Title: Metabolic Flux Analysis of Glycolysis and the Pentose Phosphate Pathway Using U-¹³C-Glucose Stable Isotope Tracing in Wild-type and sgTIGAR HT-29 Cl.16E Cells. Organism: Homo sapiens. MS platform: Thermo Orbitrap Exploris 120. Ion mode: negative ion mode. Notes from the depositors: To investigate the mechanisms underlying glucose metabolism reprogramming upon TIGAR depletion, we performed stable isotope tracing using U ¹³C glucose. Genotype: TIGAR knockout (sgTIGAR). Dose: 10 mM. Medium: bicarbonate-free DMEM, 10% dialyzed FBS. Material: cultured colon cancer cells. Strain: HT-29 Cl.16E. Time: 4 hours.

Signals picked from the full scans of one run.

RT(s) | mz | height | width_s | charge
219 | 179.0561 | 5.0e5 | 7 | -
219 | 281.2486 | 3.8e5 | 14 | -
219 | 201.8020 | 3.4e5 | 3 | -
219 | 130.0419 | 1.9e5 | 1 | -
219 | 114.0561 | 1.1e6 | 2 | -
219 | 164.0717 | 7.2e5 | 4 | -
219 | 189.8613 | 2.6e5 | 3 | -
220 | 88.0404 | 4.6e5 | 6 | -
220 | 190.8593 | 2.9e5 | 3 | -
220 | 295.8199 | 2.2e5 | 3 | -
220 | 177.9031 | 2.2e5 | 2 | -
220 | 116.9286 | 9.5e5 | 3 | -
220 | 285.0015 | 9.3e5 | 4 | 1
220 | 144.8664 | 4.0e5 | 4 | -
220 | 146.8635 | 2.9e5 | 3 | -
220 | 158.9391 | 2.2e5 | 7 | -
220 | 192.8563 | 2.0e5 | 3 | -
220 | 255.8221 | 7.2e5 | 2 | -
220 | 257.8192 | 7.1e5 | 2 | -
220 | 219.8454 | 6.4e5 | 2 | -
220 | 221.8425 | 5.5e5 | 2 | -
220 | 283.2643 | 4.5e5 | 16 | -
220 | 116.9725 | 3.7e5 | 2 | -
220 | 261.8923 | 1.9e5 | 2 | -
220 | 119.9470 | 1.7e6 | 3 | -
220 | 311.9382 | 3.3e5 | 2 | -
220 | 259.8162 | 2.2e5 | 2 | -
221 | 121.9441 | 6.3e5 | 4 | -
221 | 309.9411 | 5.0e5 | 2 | -
221 | 130.0874 | 8.1e5 | 7 | -
221 | 146.9660 | 1.6e6 | 4 | -
221 | 245.0433 | 2.3e5 | 4 | -
221 | 94.9251 | 1.3e6 | 3 | -
221 | 89.0429 | 8.9e5 | 2 | -
221 | 116.9725 | 6.8e5 | 1 | -
222 | 71.0139 | 4.6e5 | 2 | -
222 | 105.0378 | 1.8e6 | 2 | -
222 | 136.0517 | 4.6e5 | 2 | -
222 | 323.1072 | 3.2e5 | 4 | -
222 | 464.1231 | 1.9e5 | 4 | -
223 | 82.9541 | 1.2e6 | 3 | -
223 | 76.0396 | 3.4e5 | 2 | -
223 | 221.0457 | 3.1e5 | 3 | -
223 | 283.0286 | 2.3e5 | 3 | -
223 | 225.0542 | 1.9e5 | 4 | -
223 | 201.0255 | 1.2e6 | 9 | -
223 | 218.0332 | 2.0e5 | 3 | 1
223 | 164.0717 | 4.9e5 | 7 | -
223 | 85.0295 | 4.0e5 | 5 | -
223 | 280.9786 | 3.9e5 | 3 | -
223 | 362.9817 | 3.0e5 | 3 | -
223 | 469.0293 | 2.5e5 | 2 | -
223 | 410.9872 | 2.4e5 | 2 | -
223 | 131.0445 | 2.3e5 | 2 | -
223 | 338.9371 | 1.9e5 | 4 | -
223 | 102.0463 | 1.7e5 | 4 | -
223 | 265.1480 | 1.7e5 | 3 | -
224 | 116.9725 | 1.1e6 | 3 | -
224 | 71.0139 | 1.1e6 | 2 | -
224 | 149.0551 | 8.5e5 | 4 | -
224 | 136.0518 | 6.5e5 | 3 | -
224 | 90.0188 | 6.4e5 | 4 | -
224 | 119.0350 | 5.3e5 | 4 | -
224 | 87.0273 | 4.9e5 | 3 | -
224 | 387.0261 | 4.8e5 | 3 | -
224 | 100.0306 | 4.7e5 | 4 | -
224 | 184.0729 | 3.4e5 | 4 | -
224 | 221.0600 | 2.8e5 | 4 | -
224 | 221.0586 | 2.8e5 | 4 | -
224 | 559.2090 | 1.9e5 | 3 | -
224 | 179.0561 | 1.5e6 | 4 | -
224 | 202.0788 | 1.2e6 | 4 | -
224 | 305.0231 | 7.4e5 | 2 | -
224 | 113.0244 | 7.0e5 | 3 | -
224 | 223.0570 | 5.9e5 | 4 | -
224 | 154.0623 | 5.6e5 | 3 | -
224 | 101.0244 | 5.5e5 | 5 | -
224 | 380.1529 | 5.5e5 | 3 | -
224 | 223.0200 | 4.6e5 | 3 | -
224 | 248.0719 | 4.5e5 | 3 | -
224 | 161.0455 | 3.4e5 | 5 | -
224 | 91.0311 | 3.2e5 | 3 | -
224 | 565.2291 | 3.1e5 | 3 | -
224 | 212.0235 | 2.5e5 | 2 | -
224 | 72.9931 | 2.0e5 | 4 | -
224 | 202.0263 | 2.0e5 | 11 | 1
224 | 198.9756 | 1.8e5 | 4 | -
224 | 118.0510 | 8.6e5 | 2 | -
224 | 118.9695 | 4.0e5 | 4 | -
224 | 436.0717 | 3.4e5 | 4 | -
224 | 80.9168 | 1.9e5 | 4 | -
224 | 114.0561 | 1.0e6 | 3 | -
224 | 366.1088 | 4.9e5 | 3 | 1
224 | 201.0710 | 3.0e5 | 3 | 1
224 | 143.9914 | 3.0e5 | 4 | -
224 | 402.9998 | 1.9e5 | 2 | -
224 | 377.1387 | 1.8e5 | 3 | -
225 | 367.1053 | 1.7e6 | 3 | 1
225 | 381.1497 | 1.2e6 | 3 | -
225 | 377.1458 | 1.1e6 | 3 | -
225 | 217.0030 | 8.3e5 | 11 | -
225 | 372.1221 | 8.2e5 | 3 | -
225 | 209.1547 | 2.9e5 | 17 | -
225 | 253.1446 | 2.4e5 | 3 | -
225 | 371.1256 | 2.3e5 | 3 | -
225 | 91.0586 | 1.8e5 | 2 | -
225 | 111.0200 | 2.0e5 | 13 | -
225 | 126.9051 | 1.8e5 | 6 | -
225 | 118.0510 | 1.7e6 | 2 | -
225 | 395.1053 | 1.6e6 | 2 | -
225 | 413.1160 | 6.4e5 | 2 | -
225 | 389.0852 | 5.9e5 | 2 | -
225 | 112.9856 | 4.6e5 | 2 | -
225 | 148.0074 | 2.4e5 | 2 | -
225 | 371.1597 | 2.2e5 | 2 | -
225 | 407.0959 | 2.0e5 | 2 | -
225 | 234.9758 | 1.8e5 | 11 | -
225 | 317.1178 | 1.3e6 | 3 | -
225 | 74.0247 | 7.8e5 | 2 | -
225 | 85.0043 | 6.0e5 | 12 | 1
225 | 75.0088 | 5.2e5 | 1 | -
225 | 286.1039 | 3.5e5 | 1 | -
225 | 316.1215 | 3.3e5 | 3 | -
225 | 83.0251 | 2.6e5 | 2 | -
225 | 313.1043 | 2.6e5 | 3 | -
225 | 311.0977 | 2.6e5 | 3 | -
225 | 304.1345 | 2.0e5 | 1 | -
225 | 654.8633 | 1.8e5 | 2 | -
226 | 223.0284 | 4.3e5 | 12 | -
226 | 269.0794 | 3.5e5 | 1 | -
226 | 235.9737 | 2.0e5 | 5 | -
226 | 255.0899 | 1.7e5 | 1 | -
226 | 152.9959 | 1.4e6 | 2 | -
226 | 123.0485 | 1.2e6 | 1 | -
226 | 119.0170 | 2.3e5 | 2 | -
226 | 221.0307 | 3.2e5 | 1 | -
227 | 132.9464 | 9.6e5 | 1 | -
227 | 320.9971 | 5.2e5 | 2 | 1
227 | 418.9740 | 3.6e5 | 4 | -
227 | 114.0561 | 7.8e5 | 9 | -
227 | 516.9510 | 2.0e5 | 2 | -
227 | 866.7910 | 2.8e5 | 4 | 1
227 | 156.0060 | 1.8e5 | 3 | -
228 | 156.9865 | 3.7e5 | 2 | -
228 | 768.8140 | 3.4e5 | 3 | -
228 | 132.9464 | 1.7e6 | 1 | -
228 | 71.8755 | 4.8e5 | 1 | -
228 | 337.9744 | 3.5e5 | 10 | -
228 | 533.9284 | 2.4e5 | 9 | -
228 | 92.0345 | 1.4e6 | 3 | -
228 | 328.9005 | 1.4e6 | 5 | -
228 | 134.9434 | 6.3e5 | 5 | -
228 | 729.8824 | 2.8e5 | 8 | -
229 | 820.7832 | 4.2e5 | 5 | -
229 | 256.9722 | 2.9e5 | 4 | -
229 | 232.9207 | 1.9e5 | 4 | -
229 | 980.7416 | 1.1e6 | 6 | -
229 | 130.0874 | 6.7e5 | 7 | -
229 | 785.7914 | 3.2e5 | 6 | -
229 | 257.9694 | 2.7e5 | 4 | -
229 | 847.8298 | 2.7e5 | 4 | -
229 | 494.9566 | 2.6e5 | 7 | -
229 | 410.9095 | 2.4e5 | 5 | -
229 | 724.8041 | 1.8e5 | 5 | -
230 | 330.8979 | 7.4e5 | 5 | -
230 | 490.8569 | 5.1e5 | 6 | -
230 | 918.7607 | 3.3e5 | 5 | -
230 | 508.8866 | 3.1e5 | 4 | -
230 | 916.7622 | 3.0e5 | 4 | -
230 | 748.8490 | 1.5e6 | 4 | -
230 | 826.8562 | 9.3e5 | 7 | 1
230 | 944.8034 | 6.7e5 | 4 | 1
230 | 142.9752 | 4.1e5 | 6 | -
230 | 338.9291 | 3.7e5 | 4 | -
230 | 788.7845 | 3.2e5 | 5 | -
230 | 453.8965 | 2.4e5 | 4 | -
230 | 642.8806 | 2.2e5 | 2 | -
230 | 1014.7382 | 1.8e5 | 4 | -
230 | 93.8704 | 1.8e5 | 4 | -
230 | 650.8716 | 1.6e6 | 4 | 1
230 | 552.8945 | 1.1e6 | 4 | 1
230 | 846.8263 | 1.1e6 | 4 | -
230 | 1038.7832 | 1.0e6 | 4 | 1
230 | 71.8755 | 1.0e6 | 4 | -
230 | 982.7403 | 8.7e5 | 5 | 1
230 | 524.8544 | 7.5e5 | 4 | -
230 | 72.0975 | 4.6e5 | 4 | -
230 | 203.0822 | 4.1e5 | 3 | -
230 | 93.6484 | 3.2e5 | 3 | -
230 | 299.0025 | 3.0e5 | 8 | -
230 | 250.9728 | 3.0e5 | 3 | -
230 | 82.9839 | 2.9e5 | 2 | -
230 | 436.9062 | 2.9e5 | 4 | -
230 | 1042.7805 | 2.7e5 | 2 | -
230 | 589.8374 | 2.4e5 | 4 | -
230 | 848.8255 | 2.3e5 | 2 | -
230 | 258.9641 | 2.2e5 | 3 | -
230 | 355.9194 | 2.2e5 | 9 | -
230 | 312.9325 | 2.1e5 | 6 | -
230 | 740.8573 | 2.0e5 | 3 | -
230 | 426.8774 | 1.1e6 | 5 | -
230 | 310.9344 | 1.0e6 | 7 | -
230 | 622.8314 | 6.6e5 | 5 | 1
230 | 730.8771 | 6.2e5 | 7 | -
230 | 82.7619 | 6.2e5 | 4 | -
230 | 926.8314 | 3.5e5 | 3 | -
230 | 396.9794 | 2.6e5 | 7 | -
230 | 544.9039 | 2.4e5 | 5 | -
230 | 1016.7362 | 1.8e5 | 4 | -
231 | 882.7648 | 1.7e6 | 6 | 1
231 | 728.8789 | 1.5e6 | 8 | -
231 | 454.9175 | 1.2e6 | 4 | 1
231 | 203.0866 | 1.2e6 | 5 | -
231 | 408.9113 | 9.0e5 | 7 | -
231 | 356.9411 | 8.8e5 | 4 | -
231 | 428.8749 | 8.3e5 | 4 | -
231 | 632.8997 | 8.1e5 | 8 | -
231 | 590.8318 | 6.6e5 | 7 | -
231 | 818.7854 | 6.2e5 | 4 | -
231 | 526.8519 | 5.2e5 | 4 | -
231 | 720.8085 | 5.2e5 | 5 | 1
231 | 230.9234 | 4.5e5 | 4 | -
231 | 886.7618 | 3.9e5 | 5 | -
231 | 981.7444 | 3.8e5 | 4 | -
231 | 606.8633 | 3.4e5 | 5 | -
231 | 139.9756 | 2.9e5 | 5 | -
231 | 446.9266 | 2.8e5 | 2 | -
231 | 749.8528 | 2.7e5 | 3 | 1
231 | 1022.8095 | 2.7e5 | 5 | -
231 | 632.8603 | 2.2e5 | 4 | -
231 | 335.9296 | 2.1e5 | 3 | -
231 | 838.8342 | 2.0e5 | 2 | -
231 | 626.8270 | 1.8e5 | 5 | -
231 | 588.8340 | 1.3e6 | 7 | -
231 | 1040.7817 | 8.3e5 | 4 | 1
231 | 201.0710 | 4.9e5 | 5 | 1
231 | 822.7820 | 2.6e5 | 1 | -
231 | 786.7861 | 1.1e6 | 7 | 1
231 | 604.8653 | 6.1e5 | 6 | -
231 | 534.9226 | 5.5e5 | 8 | -
231 | 631.9053 | 3.1e5 | 8 | -
231 | 506.8882 | 8.1e5 | 6 | 1
231 | 924.8327 | 4.2e5 | 7 | -
231 | 690.8073 | 3.0e5 | 5 | -
232 | 436.9457 | 7.1e5 | 9 | -
232 | 338.9690 | 5.9e5 | 10 | -
232 | 435.9513 | 3.7e5 | 9 | -
233 | 128.0353 | 8.7e5 | 1 | -
233 | 118.0510 | 6.6e5 | 2 | -
233 | 866.7911 | 3.3e5 | 6 | -
234 | 964.7680 | 2.6e5 | 5 | -
234 | 113.0244 | 2.4e5 | 1 | -
234 | 868.7896 | 2.0e5 | 5 | -
234 | 92.0345 | 8.1e5 | 2 | -
234 | 614.9279 | 4.3e5 | 4 | -
234 | 768.8141 | 4.2e5 | 7 | -
234 | 418.9740 | 6.0e5 | 4 | 1
234 | 770.8123 | 2.4e5 | 6 | 1
234 | 712.9051 | 2.2e5 | 4 | 1
235 | 201.0255 | 1.3e6 | 23 | 1
235 | 516.9510 | 3.8e5 | 4 | -
235 | 113.0245 | 3.5e5 | 2 | -
235 | 118.0412 | 2.7e5 | 4 | -
235 | 158.9890 | 1.3e6 | 4 | -
235 | 320.9971 | 8.5e5 | 4 | -
235 | 130.0874 | 5.9e5 | 10 | -
235 | 159.9654 | 5.0e5 | 3 | -
235 | 161.0455 | 3.6e5 | 4 | -
235 | 399.1507 | 4.9e5 | 2 | 1
235 | 223.0200 | 4.6e5 | 6 | 1
235 | 85.0295 | 2.7e5 | 4 | -
235 | 216.0280 | 2.1e5 | 4 | -
235 | 572.8601 | 3.6e5 | 8 | -
235 | 200.0540 | 2.1e5 | 3 | -
236 | 157.9942 | 7.2e5 | 3 | -
236 | 173.0567 | 2.0e5 | 1 | -
236 | 102.0561 | 1.9e5 | 3 | -
236 | 92.0345 | 9.5e5 | 9 | -
236 | 235.9737 | 2.7e5 | 6 | -
236 | 112.9856 | 2.0e5 | 6 | -
236 | 132.0303 | 1.9e5 | 2 | -
236 | 392.9374 | 1.7e5 | 10 | -
236 | 221.0307 | 1.1e6 | 3 | 1
236 | 89.0244 | 1.1e6 | 5 | -
236 | 119.0170 | 5.0e5 | 4 | -
236 | 672.8351 | 2.2e5 | 8 | -
236 | 201.1245 | 1.9e5 | 2 | -
237 | 83.0251 | 2.3e5 | 11 | -
237 | 752.8401 | 2.3e5 | 7 | 1
237 | 242.0435 | 1.5e6 | 2 | 1
237 | 670.8372 | 4.3e5 | 8 | -
237 | 128.0354 | 8.6e5 | 5 | -
237 | 134.0473 | 3.2e5 | 12 | 1
238 | 173.0568 | 5.9e5 | 3 | -
238 | 159.9654 | 5.5e5 | 4 | -
238 | 654.8632 | 2.7e5 | 8 | -
239 | 85.0043 | 5.9e5 | 9 | -
240 | 116.9725 | 3.2e5 | 5 | -
241 | 143.9915 | 2.9e5 | 6 | -
241 | 162.9399 | 2.8e5 | 8 | -
241 | 154.9474 | 3.4e5 | 8 | -
242 | 89.0244 | 8.9e5 | 6 | -
242 | 149.0455 | 4.8e5 | 2 | -
242 | 146.9660 | 5.1e5 | 4 | -
242 | 114.0561 | 4.1e5 | 2 | -
243 | 228.0280 | 5.1e5 | 3 | -
243 | 154.0623 | 2.9e5 | 4 | -
243 | 172.9579 | 2.2e5 | 9 | -
243 | 271.0912 | 2.0e5 | 3 | -
243 | 215.0286 | 1.7e6 | 3 | 1
243 | 212.0540 | 1.2e6 | 3 | 1
243 | 283.0912 | 7.4e5 | 2 | 1
243 | 231.0025 | 7.0e5 | 3 | 1
243 | 299.0651 | 4.8e5 | 2 | 1
243 | 128.0354 | 1.2e6 | 6 | 1
243 | 188.0096 | 2.7e5 | 4 | -
244 | 92.0345 | 6.9e5 | 2 | -
244 | 116.0717 | 2.9e5 | 2 | -
244 | 143.9914 | 3.6e5 | 4 | -
245 | 124.0074 | 1.6e6 | 1 | -
245 | 305.0231 | 2.2e5 | 12 | -
246 | 203.0285 | 2.5e5 | 6 | -
246 | 167.0211 | 1.0e6 | 2 | 1
246 | 146.9660 | 6.9e5 | 3 | -
246 | 126.0032 | 4.5e5 | 1 | -
246 | 220.0075 | 4.3e5 | 3 | -
246 | 194.9059 | 1.9e5 | 7 | -
246 | 224.0209 | 3.4e5 | 3 | -
246 | 221.9844 | 2.6e5 | 2 | -
246 | 277.0476 | 1.8e5 | 2 | -
246 | 77.0155 | 8.1e5 | 2 | -
246 | 79.9573 | 7.1e5 | 1 | -
246 | 224.9589 | 5.6e5 | 2 | -
246 | 206.0104 | 5.3e5 | 2 | -
246 | 130.0622 | 4.7e5 | 1 | -
246 | 181.9660 | 2.6e5 | 2 | -
247 | 282.0265 | 5.4e5 | 2 | -
247 | 286.0399 | 3.9e5 | 2 | -
247 | 126.0116 | 2.8e5 | 1 | -
247 | 134.0473 | 2.5e5 | 7 | -
247 | 168.9894 | 3.0e5 | 7 | -
247 | 136.0333 | 5.7e5 | 5 | -
247 | 596.9451 | 5.6e5 | 3 | -
247 | 580.9711 | 5.1e5 | 4 | -
247 | 90.0469 | 2.9e5 | 1 | -
247 | 743.9416 | 2.3e5 | 2 | -
247 | 598.9415 | 2.2e5 | 2 | -
247 | 217.9524 | 2.2e5 | 3 | -
247 | 481.9772 | 2.1e5 | 14 | -
247 | 193.0822 | 2.1e5 | 2 | -
247 | 612.9189 | 2.0e5 | 2 | -
247 | 759.9156 | 1.9e5 | 2 | -
247 | 749.9962 | 1.8e5 | 1 | -
247 | 560.9851 | 1.7e5 | 2 | -
247 | 128.0354 | 1.0e6 | 5 | -
247 | 89.0244 | 9.1e5 | 2 | -
247 | 433.9745 | 6.0e5 | 3 | -
247 | 449.9485 | 2.6e5 | 3 | -
247 | 602.9999 | 2.0e5 | 4 | -
248 | 112.0517 | 5.1e5 | 19 | -
248 | 116.0717 | 3.8e5 | 8 | -
248 | 574.9632 | 3.6e5 | 3 | -
248 | 121.0328 | 3.2e5 | 4 | -
248 | 183.0663 | 2.9e5 | 3 | -
248 | 106.9808 | 2.1e5 | 3 | -
248 | 846.9739 | 1.7e5 | 3 | -
248 | 160.9355 | 1.7e5 | 4 | -
248 | 75.0088 | 1.8e6 | 2 | 1
248 | 134.8947 | 1.3e6 | 3 | -
248 | 130.0622 | 1.2e6 | 2 | -
248 | 499.0514 | 7.5e5 | 2 | 1
248 | 133.0143 | 5.5e5 | 4 | -
248 | 374.0367 | 4.8e5 | 2 | -
248 | 418.0006 | 4.7e5 | 4 | -
248 | 411.9926 | 4.6e5 | 2 | -
248 | 117.0194 | 4.5e5 | 5 | -
248 | 396.0186 | 3.7e5 | 3 | -
248 | 543.0152 | 3.2e5 | 3 | -
248 | 630.1207 | 3.0e5 | 2 | -
248 | 138.0400 | 2.7e5 | 5 | -
248 | 809.0186 | 2.7e5 | 2 | -
248 | 749.0807 | 2.1e5 | 2 | -
248 | 81.9531 | 2.0e5 | 2 | -
248 | 771.0627 | 1.9e5 | 2 | -
248 | 115.0037 | 1.9e5 | 2 | -
248 | 684.0040 | 1.7e5 | 3 | -
248 | 77.0155 | 1.0e6 | 4 | -
248 | 125.0068 | 8.5e5 | 3 | -
248 | 136.8917 | 4.2e5 | 2 | -
248 | 125.0045 | 4.1e5 | 3 | -
248 | 505.1061 | 2.9e5 | 2 | -
248 | 135.8948 | 2.2e5 | 2 | -
248 | 283.0664 | 2.2e5 | 2 | -
248 | 787.0366 | 1.9e5 | 2 | 1
248 | 662.0220 | 1.8e5 | 2 | -
248 | 537.0073 | 6.4e5 | 3 | -
248 | 558.9892 | 6.2e5 | 3 | -
248 | 521.0333 | 5.1e5 | 2 | -
248 | 209.1547 | 5.1e5 | 5 | 1
248 | 624.0658 | 2.3e5 | 2 | -
